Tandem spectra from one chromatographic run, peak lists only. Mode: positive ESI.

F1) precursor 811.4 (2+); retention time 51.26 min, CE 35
**S (over 50%)** 680.1	736.6
**M (10 to 50%)** 737.5	788.1	1164.5
**W (up to 10%)** 665.8	666.5	681.0	722.4	723.0	793.6	801.7	1065.5	1165.5

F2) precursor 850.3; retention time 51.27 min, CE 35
**S (over 50%)** 355.1	814.7	830.4
**M (10 to 50%)** 267.1	281.1	341.1	371.0	429.0	445.0	502.8	518.6	813.7	831.5	832.5

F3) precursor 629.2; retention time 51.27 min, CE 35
**S (over 50%)** 415.1	610.5	611.5
**M (10 to 50%)** 390.2	416.3	509.5	570.9	583.5	591.3	592.5	593.5	596.6	597.4	599.3

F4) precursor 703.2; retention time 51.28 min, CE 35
**S (over 50%)** 444.9	503.2	685.3
**M (10 to 50%)** 341.2	355.1	371.0	372.0	429.0	430.0	446.0	666.5	667.6	684.4	686.3

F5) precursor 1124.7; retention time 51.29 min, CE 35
**S (over 50%)** 1065.6	1066.6
**M (10 to 50%)** 1105.6	1106.7
**W (up to 10%)** 994.6	995.6	1038.7	1067.7	1095.6	1096.7

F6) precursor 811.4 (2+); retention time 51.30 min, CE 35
**S (over 50%)** 679.9	736.3	737.0
**M (10 to 50%)** 666.1	680.6	722.5	788.2	801.7	1065.5	1164.5	1165.6	1221.6
**W (up to 10%)** 789.2	793.2

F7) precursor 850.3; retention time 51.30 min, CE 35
**S (over 50%)** 355.1	814.2	830.6
**M (10 to 50%)** 267.1	281.2	341.0	371.0	429.1	445.0	502.9	814.9	831.5
**W (up to 10%)** 576.7	832.7

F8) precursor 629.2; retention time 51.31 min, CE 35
**S (over 50%)** 415.3	610.3	611.3
**M (10 to 50%)** 371.5	414.6	436.2	437.0	516.5	557.3	591.2	592.3	596.4	597.3	620.4

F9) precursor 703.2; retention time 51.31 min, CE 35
**S (over 50%)** 429.1	430.1	444.9	445.9	503.2	666.5	667.6	684.7	685.4
**M (10 to 50%)** 281.2	341.1	355.0	371.1	372.2

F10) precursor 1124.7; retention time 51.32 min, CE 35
**S (over 50%)** 1065.7	1066.6
**M (10 to 50%)** 1105.6	1106.6
**W (up to 10%)** 994.6	995.6	1037.9	1038.7	1067.7	1095.7	1096.7

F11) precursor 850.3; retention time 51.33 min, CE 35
**S (over 50%)** 355.2	814.5	830.4
**M (10 to 50%)** 267.1	281.2	325.0	341.0	370.9	429.0	445.0	503.0	831.3	831.9
**W (up to 10%)** 518.9

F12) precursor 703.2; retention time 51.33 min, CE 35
**S (over 50%)** 429.0	503.2	666.6	667.5	685.3
**M (10 to 50%)** 341.0	355.1	370.9	371.9	430.1	445.0	446.0	684.7	686.3

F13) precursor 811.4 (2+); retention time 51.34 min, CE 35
**S (over 50%)** 736.6
**M (10 to 50%)** 666.1	679.8	680.5	737.5	788.1	1164.6
**W (up to 10%)** 722.4	723.1	793.2	801.9	1065.4	1165.6	1221.6

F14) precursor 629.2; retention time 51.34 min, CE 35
**S (over 50%)** 415.2	610.4	611.4
**M (10 to 50%)** 309.3	404.2	499.9	526.5	557.4	568.7	583.6	591.3	592.5	593.4	597.4

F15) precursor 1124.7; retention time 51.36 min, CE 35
**S (over 50%)** 1066.6
**M (10 to 50%)** 1065.7	1106.7
**W (up to 10%)** 864.5	994.5	995.6	1038.7	1067.7	1096.7	1105.6

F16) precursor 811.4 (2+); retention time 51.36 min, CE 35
**S (over 50%)** 736.6
**M (10 to 50%)** 666.1	679.8	680.6	722.7	737.5	787.9	788.6	1164.6
**W (up to 10%)** 793.2	801.7	1065.5	1165.6	1221.5

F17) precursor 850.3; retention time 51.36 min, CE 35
**S (over 50%)** 355.1	814.5	830.6
**M (10 to 50%)** 251.0	267.0	281.0	341.1	371.0	429.1	445.1	502.8	576.4	813.6	831.6

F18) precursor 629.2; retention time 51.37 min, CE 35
**S (over 50%)** 415.3	610.6
**M (10 to 50%)** 221.0	327.1	353.1	495.1	516.3	583.4	591.5	592.5	593.5	596.9	611.6
**W (up to 10%)** 310.1

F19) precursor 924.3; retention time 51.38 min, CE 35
**S (over 50%)** 355.1	429.0
**M (10 to 50%)** 281.1	325.1	341.0	371.0	445.0	666.3	888.2	888.8	905.4	906.0
**W (up to 10%)** 267.2	358.8

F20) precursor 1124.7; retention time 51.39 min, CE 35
**S (over 50%)** 1065.6	1066.7
**M (10 to 50%)** 1105.6	1106.7
**W (up to 10%)** 863.5	994.6	995.6	1038.6	1067.7	1096.7

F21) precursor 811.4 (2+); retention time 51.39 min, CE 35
**S (over 50%)** 736.6
**M (10 to 50%)** 666.1	679.8	680.5	722.6	737.5	788.0	1164.6
**W (up to 10%)** 727.7	788.9	801.6	1065.5	1165.5	1221.5

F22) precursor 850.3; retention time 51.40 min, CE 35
**S (over 50%)** 355.0	814.6	830.5
**M (10 to 50%)** 267.1	281.2	341.1	371.0	428.9	444.9	502.8	813.6	831.6
**W (up to 10%)** 251.1	576.7

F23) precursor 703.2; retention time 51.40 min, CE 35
**S (over 50%)** 430.0	503.2	685.4
**M (10 to 50%)** 341.1	355.1	371.0	372.0	429.0	444.9	446.0	666.6	667.6	684.7	686.4

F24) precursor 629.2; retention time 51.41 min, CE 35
**S (over 50%)** 415.2	611.4
**M (10 to 50%)** 371.3	416.1	569.4	591.4	592.5	593.4	597.2	610.3	619.7
**W (up to 10%)** 543.6	570.6	571.9

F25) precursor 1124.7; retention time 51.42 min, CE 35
**S (over 50%)** 1066.7
**M (10 to 50%)** 1065.8	1106.7
**W (up to 10%)** 864.6	994.6	995.6	1038.6	1067.7	1096.6	1105.7	1107.8

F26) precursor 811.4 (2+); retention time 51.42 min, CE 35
**S (over 50%)** 736.4	737.0
**M (10 to 50%)** 666.1	679.9	680.5	722.7	787.8	788.6	793.2	1065.5	1164.5	1165.6
**W (up to 10%)** 1221.6	1222.6

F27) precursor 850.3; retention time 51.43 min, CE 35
**S (over 50%)** 355.2	814.6	830.4
**M (10 to 50%)** 267.0	281.1	341.0	371.0	429.2	444.9	502.8	813.8	831.5
**W (up to 10%)** 251.1	325.0

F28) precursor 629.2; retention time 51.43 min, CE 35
**S (over 50%)** 415.1	610.5
**M (10 to 50%)** 327.2	371.2	416.1	591.4	592.3	593.3	597.4	611.5
**W (up to 10%)** 221.1	579.3	599.7	613.1

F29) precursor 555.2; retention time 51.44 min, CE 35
**S (over 50%)** 534.6	542.9	548.5
**M (10 to 50%)** 452.1	457.9	467.8	491.1	499.4	529.6	530.5	531.8	536.6	537.5	538.4

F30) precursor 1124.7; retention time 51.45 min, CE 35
**S (over 50%)** 1065.7	1066.6
**M (10 to 50%)** 1105.6	1106.6
**W (up to 10%)** 864.6	899.5	994.6	995.6	1037.8	1038.6	1067.6	1095.6	1096.7

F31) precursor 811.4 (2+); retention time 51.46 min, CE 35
**S (over 50%)** 680.1	736.4	737.1
**M (10 to 50%)** 666.1	681.1	722.6	787.9	788.6	1164.5	1165.6	1221.5
**W (up to 10%)** 794.1	801.8	1065.5

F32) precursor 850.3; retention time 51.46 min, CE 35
**S (over 50%)** 355.1	814.5
**M (10 to 50%)** 251.1	267.1	281.2	325.1	341.0	371.1	429.0	445.0	502.9	813.6	830.6	831.6

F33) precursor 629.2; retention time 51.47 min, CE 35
**S (over 50%)** 415.1	610.5	611.3
**M (10 to 50%)** 382.3	416.1	516.4	571.5	591.4	592.4	593.6	597.4
**W (up to 10%)** 342.2	363.0	495.5

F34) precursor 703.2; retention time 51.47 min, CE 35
**S (over 50%)** 370.9	430.0	444.9	446.1	503.3	667.6	685.3
**M (10 to 50%)** 281.1	341.0	372.0	429.0	665.5	666.6	684.3

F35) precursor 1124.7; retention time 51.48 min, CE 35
**S (over 50%)** 1066.6
**M (10 to 50%)** 1065.7	1106.7
**W (up to 10%)** 864.5	994.7	995.6	1038.7	1067.7	1096.7	1105.6

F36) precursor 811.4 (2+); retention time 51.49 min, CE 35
**S (over 50%)** 736.6
**M (10 to 50%)** 666.1	680.1	722.6	737.6	788.1	1164.6	1165.6
**W (up to 10%)** 681.0	789.1	793.2	801.7	1065.4	1221.6

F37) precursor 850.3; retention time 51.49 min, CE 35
**S (over 50%)** 355.1	814.5
**M (10 to 50%)** 267.1	281.0	325.0	341.0	371.0	429.0	445.1	502.9	576.4	813.4	830.5	831.5

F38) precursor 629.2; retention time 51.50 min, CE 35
**S (over 50%)** 415.2	610.5
**M (10 to 50%)** 346.2	416.2	436.8	442.4	582.4	583.3	591.4	592.5	593.4	596.4	597.2	611.5

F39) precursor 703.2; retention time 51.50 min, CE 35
**S (over 50%)** 370.9	428.9	430.0	445.0	445.9	503.1	666.6	667.5	684.8	685.5
**M (10 to 50%)** 267.1	342.1	356.1	372.1

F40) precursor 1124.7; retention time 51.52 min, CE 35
**S (over 50%)** 1065.8	1066.7
**M (10 to 50%)** 1105.6	1106.7
**W (up to 10%)** 994.6	995.6	1037.7	1038.7	1062.7	1067.6	1095.7	1096.7

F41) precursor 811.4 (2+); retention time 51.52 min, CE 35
**S (over 50%)** 736.5
**M (10 to 50%)** 666.1	680.1	681.0	722.6	737.5	788.1	1164.6
**W (up to 10%)** 793.2	801.8	1065.5	1066.5	1165.6	1221.6

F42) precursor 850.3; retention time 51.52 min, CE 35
**S (over 50%)** 355.1	814.6	830.5
**M (10 to 50%)** 267.1	281.1	341.0	371.0	429.1	444.9	503.1	813.9	831.5
**W (up to 10%)** 502.5	518.8

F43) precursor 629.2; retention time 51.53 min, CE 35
**S (over 50%)** 415.2	610.4	611.3
**M (10 to 50%)** 327.1	371.3	389.8	413.9	437.2	502.3	571.3	585.2	592.3	593.4	597.3

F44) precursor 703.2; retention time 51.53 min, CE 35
**S (over 50%)** 429.0	444.9	666.5	667.5	685.2
**M (10 to 50%)** 267.1	281.2	341.1	355.1	371.0	372.0	430.0	446.1	503.1

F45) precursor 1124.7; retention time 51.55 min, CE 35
**S (over 50%)** 1066.6
**M (10 to 50%)** 1065.7	1106.7
**W (up to 10%)** 994.6	995.6	1038.7	1067.7	1096.7	1105.7

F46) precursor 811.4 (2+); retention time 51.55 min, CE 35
**S (over 50%)** 680.1	736.4	737.2
**M (10 to 50%)** 666.1	681.0	722.6	788.1	793.3	801.8	1065.4	1164.5	1165.5
**W (up to 10%)** 1066.5	1221.7

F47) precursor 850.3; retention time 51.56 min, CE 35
**S (over 50%)** 355.2	814.5
**M (10 to 50%)** 267.1	281.0	341.1	370.9	429.0	445.0	502.9	518.8	813.4	830.6	831.5
**W (up to 10%)** 325.0

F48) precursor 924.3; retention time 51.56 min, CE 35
**S (over 50%)** 429.0
**M (10 to 50%)** 267.0	281.0	325.0	341.0	355.2	371.0	445.0	887.9	888.6	905.8
**W (up to 10%)** 502.8	866.8	907.8

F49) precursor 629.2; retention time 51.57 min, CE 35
**S (over 50%)** 415.2	610.4	611.4
**M (10 to 50%)** 371.4	416.3	552.6	568.5	569.5	584.2	591.3	592.4	593.3	597.4	599.9

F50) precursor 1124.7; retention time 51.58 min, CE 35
**S (over 50%)** 1066.7
**M (10 to 50%)** 1065.8	1106.7
**W (up to 10%)** 994.9	995.6	1038.7	1067.6	1096.7	1105.8	1107.7

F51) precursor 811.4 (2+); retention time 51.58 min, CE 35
**S (over 50%)** 736.6
**M (10 to 50%)** 680.1	737.6	788.1	1164.6	1165.6
**W (up to 10%)** 665.9	681.0	722.4	723.1	793.2	801.7	1065.5	1221.6

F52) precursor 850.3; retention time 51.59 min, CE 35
**S (over 50%)** 355.1	814.6	830.6	831.6
**M (10 to 50%)** 251.1	267.1	281.2	341.1	371.0	429.1	444.9	502.9	576.6	813.4

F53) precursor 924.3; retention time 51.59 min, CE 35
**S (over 50%)** 355.2	429.0
**M (10 to 50%)** 281.1	325.1	341.0	371.0	445.1	877.3	887.9	888.6
**W (up to 10%)** 266.9	576.5	627.8	905.5

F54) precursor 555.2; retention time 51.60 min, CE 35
**S (over 50%)** 543.0	548.6
**M (10 to 50%)** 457.2	467.2	482.0	505.7	519.3	532.7	534.5	536.4	537.4	538.3	539.3	545.3

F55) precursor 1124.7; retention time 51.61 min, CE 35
**S (over 50%)** 1066.7
**M (10 to 50%)** 1065.8	1106.7
**W (up to 10%)** 864.7	994.9	995.6	1038.7	1067.7	1096.7	1105.7

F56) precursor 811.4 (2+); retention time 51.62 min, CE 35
**S (over 50%)** 680.1	736.4	737.1
**M (10 to 50%)** 666.1	681.1	722.6	788.1	1065.5	1164.6	1165.6
**W (up to 10%)** 792.9	793.7	801.8	1221.6

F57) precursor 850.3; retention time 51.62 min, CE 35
**S (over 50%)** 355.1	814.6
**M (10 to 50%)** 267.1	281.1	341.0	371.1	429.0	444.9	503.0	813.7	830.5	831.5
**W (up to 10%)** 265.1	518.8

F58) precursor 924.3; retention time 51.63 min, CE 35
**S (over 50%)** 355.1	428.9	888.5
**M (10 to 50%)** 267.1	281.1	325.1	341.1	371.0	444.5	445.1	553.4	887.8	906.1
**W (up to 10%)** 503.2

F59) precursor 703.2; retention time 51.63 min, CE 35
**S (over 50%)** 429.1	430.1	667.4	685.3
**M (10 to 50%)** 267.0	341.1	355.1	371.0	372.0	445.0	445.9	503.3	666.3	684.3

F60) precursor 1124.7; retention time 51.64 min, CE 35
**S (over 50%)** 1066.7
**M (10 to 50%)** 995.6	1065.9	1106.7
**W (up to 10%)** 994.7	1038.8	1067.6	1096.8	1105.7

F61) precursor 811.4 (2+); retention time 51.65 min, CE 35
**S (over 50%)** 736.5
**M (10 to 50%)** 666.1	679.9	680.5	722.6	737.5	788.2	1164.6	1165.5
**W (up to 10%)** 793.3	801.6	994.5	1065.4	1221.6

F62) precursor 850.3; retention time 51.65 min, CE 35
**S (over 50%)** 355.1	814.6	830.7
**M (10 to 50%)** 267.1	281.0	325.1	341.1	370.8	428.9	445.0	502.8	831.6
**W (up to 10%)** 265.0	518.8

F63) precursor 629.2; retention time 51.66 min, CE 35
**S (over 50%)** 415.4	610.5
**M (10 to 50%)** 327.2	495.3	571.4	583.4	591.5	592.4	593.4	596.5	597.2	598.3	609.7	611.6

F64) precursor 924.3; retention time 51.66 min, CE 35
**S (over 50%)** 355.0	428.9
**M (10 to 50%)** 281.0	325.0	341.0	371.0	445.0	887.6	888.5	905.6
**W (up to 10%)** 267.0	415.0	554.8	906.6

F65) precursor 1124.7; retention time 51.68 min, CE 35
**S (over 50%)** 1066.7
**M (10 to 50%)** 1065.8	1106.7
**W (up to 10%)** 864.4	994.5	995.6	1038.6	1067.7	1096.8	1105.7	1107.8

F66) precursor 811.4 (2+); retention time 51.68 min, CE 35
**S (over 50%)** 736.6
**M (10 to 50%)** 666.1	679.8	680.5	722.6	737.6	788.1	1164.5
**W (up to 10%)** 793.1	801.8	1065.5	1165.5	1221.6	1222.5

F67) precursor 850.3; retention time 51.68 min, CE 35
**S (over 50%)** 355.2	814.5
**M (10 to 50%)** 267.2	281.1	341.1	371.1	429.1	445.0	502.7	813.9	830.5	831.4	832.1
**W (up to 10%)** 325.0

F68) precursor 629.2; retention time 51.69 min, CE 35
**S (over 50%)** 415.2	591.4	597.3	610.3	611.4
**M (10 to 50%)** 221.2	436.0	472.5	515.8	592.5	593.4	594.2	612.4	614.1

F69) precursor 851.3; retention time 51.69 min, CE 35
**S (over 50%)** 355.1	814.6
**M (10 to 50%)** 281.1	341.0	356.0	371.0	429.0	444.9	502.7	813.6	815.5	831.5	832.6	833.6

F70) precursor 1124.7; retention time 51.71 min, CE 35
**S (over 50%)** 1066.7
**M (10 to 50%)** 1065.7	1106.7
**W (up to 10%)** 864.6	899.5	994.6	995.5	1037.8	1038.7	1067.7	1096.8	1105.7	1107.6

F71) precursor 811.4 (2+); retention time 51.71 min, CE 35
**S (over 50%)** 680.1	736.3	737.0
**M (10 to 50%)** 665.8	666.5	681.1	722.7	788.2	793.2	1065.5	1164.5	1165.5
**W (up to 10%)** 994.5	1221.6

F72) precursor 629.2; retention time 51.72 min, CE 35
**S (over 50%)** 415.2	597.3	610.6
**M (10 to 50%)** 315.1	371.0	416.2	516.5	531.6	572.1	582.7	591.3	592.4	593.4	611.6

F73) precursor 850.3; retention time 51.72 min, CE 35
**S (over 50%)** 355.1	814.5	830.5
**M (10 to 50%)** 267.1	281.2	341.0	371.1	429.0	445.0	502.9	813.6	831.6
**W (up to 10%)** 251.0	576.5

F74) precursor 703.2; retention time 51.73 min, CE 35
**S (over 50%)** 355.1	370.9	429.0	430.1	444.9	446.0	666.6	667.6	684.6
**M (10 to 50%)** 281.2	341.0	342.0	372.0	685.4

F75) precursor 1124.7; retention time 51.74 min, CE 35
**S (over 50%)** 1065.6	1066.6
**M (10 to 50%)** 1105.6	1106.6
**W (up to 10%)** 863.7	994.6	995.6	1037.6	1038.6	1067.7	1095.6	1096.7

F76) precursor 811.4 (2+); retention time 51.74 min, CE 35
**S (over 50%)** 680.1	736.6
**M (10 to 50%)** 666.1	681.0	722.6	737.5	788.1	1164.6	1165.5
**W (up to 10%)** 727.8	793.2	801.8	1065.5	1221.6

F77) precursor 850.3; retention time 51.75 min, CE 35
**S (over 50%)** 355.1	814.6	830.6
**M (10 to 50%)** 267.1	281.1	341.0	371.0	429.0	445.1	502.8	813.3	814.0	831.6
**W (up to 10%)** 250.9

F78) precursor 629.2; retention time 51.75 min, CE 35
**S (over 50%)** 415.3	592.5	610.5	611.3
**M (10 to 50%)** 414.6	416.2	525.1	557.5	591.3	593.4	596.9	597.6	612.3	620.0

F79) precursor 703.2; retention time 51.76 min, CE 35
**S (over 50%)** 370.9	429.0	430.0	445.0	446.0	667.5	685.4
**M (10 to 50%)** 281.1	341.0	355.1	356.1	371.9	666.4	684.6

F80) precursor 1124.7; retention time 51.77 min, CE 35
**S (over 50%)** 1065.6	1066.6
**M (10 to 50%)** 1105.7	1106.7
**W (up to 10%)** 864.4	994.8	995.7	1037.7	1038.7	1067.7	1096.7

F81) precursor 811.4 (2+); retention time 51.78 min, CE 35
**S (over 50%)** 680.1	736.4	737.0
**M (10 to 50%)** 665.8	681.0	722.6	788.1	793.7	1065.5	1164.5	1165.5
**W (up to 10%)** 666.4	1066.5	1221.5

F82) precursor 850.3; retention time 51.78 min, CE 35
**S (over 50%)** 355.1	814.6	830.3
**M (10 to 50%)** 251.0	267.1	281.1	341.1	370.9	428.9	444.9	503.1	813.6	831.2	832.1

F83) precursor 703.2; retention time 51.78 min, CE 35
**S (over 50%)** 428.9	430.0	446.0	666.5	667.4	685.4
**M (10 to 50%)** 355.3	356.2	371.1	372.1	444.9	503.2	665.2	686.3

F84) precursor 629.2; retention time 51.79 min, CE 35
**S (over 50%)** 415.2	610.4	611.4
**M (10 to 50%)** 416.2	515.4	591.3	592.3	593.4	597.0	597.7
**W (up to 10%)** 221.3	270.8	361.3	568.3

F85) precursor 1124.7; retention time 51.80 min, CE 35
**S (over 50%)** 1066.6
**M (10 to 50%)** 1065.8	1106.6
**W (up to 10%)** 864.5	994.6	995.6	1038.6	1067.6	1096.7	1105.6

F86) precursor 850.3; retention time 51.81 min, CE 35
**S (over 50%)** 355.0	814.4
**M (10 to 50%)** 267.1	281.1	341.2	370.9	429.0	445.0	502.8	518.7	830.4	831.5
**W (up to 10%)** 265.0	553.6

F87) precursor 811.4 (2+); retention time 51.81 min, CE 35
**S (over 50%)** 680.1	736.3	737.1
**M (10 to 50%)** 666.6	681.0	722.7	787.9	788.5	793.7	1065.5	1164.6	1165.7	1221.5
**W (up to 10%)** 665.8

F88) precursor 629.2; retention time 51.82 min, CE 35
**S (over 50%)** 415.3	597.3	610.4	611.5
**M (10 to 50%)** 281.1	327.1	437.2	502.8	517.3	591.1	592.3	593.3	596.5	612.2

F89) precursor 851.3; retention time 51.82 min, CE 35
**S (over 50%)** 355.0
**M (10 to 50%)** 267.2	281.0	341.0	356.1	371.0	429.0	445.0	503.1	576.6	814.3	815.4	831.8
**W (up to 10%)** 832.7

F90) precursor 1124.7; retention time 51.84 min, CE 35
**S (over 50%)** 1066.6
**M (10 to 50%)** 1065.6	1105.7	1106.6
**W (up to 10%)** 864.6	994.7	995.6	1038.7	1067.7	1096.6

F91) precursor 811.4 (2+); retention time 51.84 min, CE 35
**S (over 50%)** 680.2	736.6
**M (10 to 50%)** 666.5	681.1	722.7	737.5	788.1	1164.5	1165.6
**W (up to 10%)** 665.8	793.2	1065.4	1221.5	1222.5

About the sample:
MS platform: LTQ-FT (Thermo Fisher Scientific)
This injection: blank injection
Study: Comaparaive metabolite analysis of three Allium species
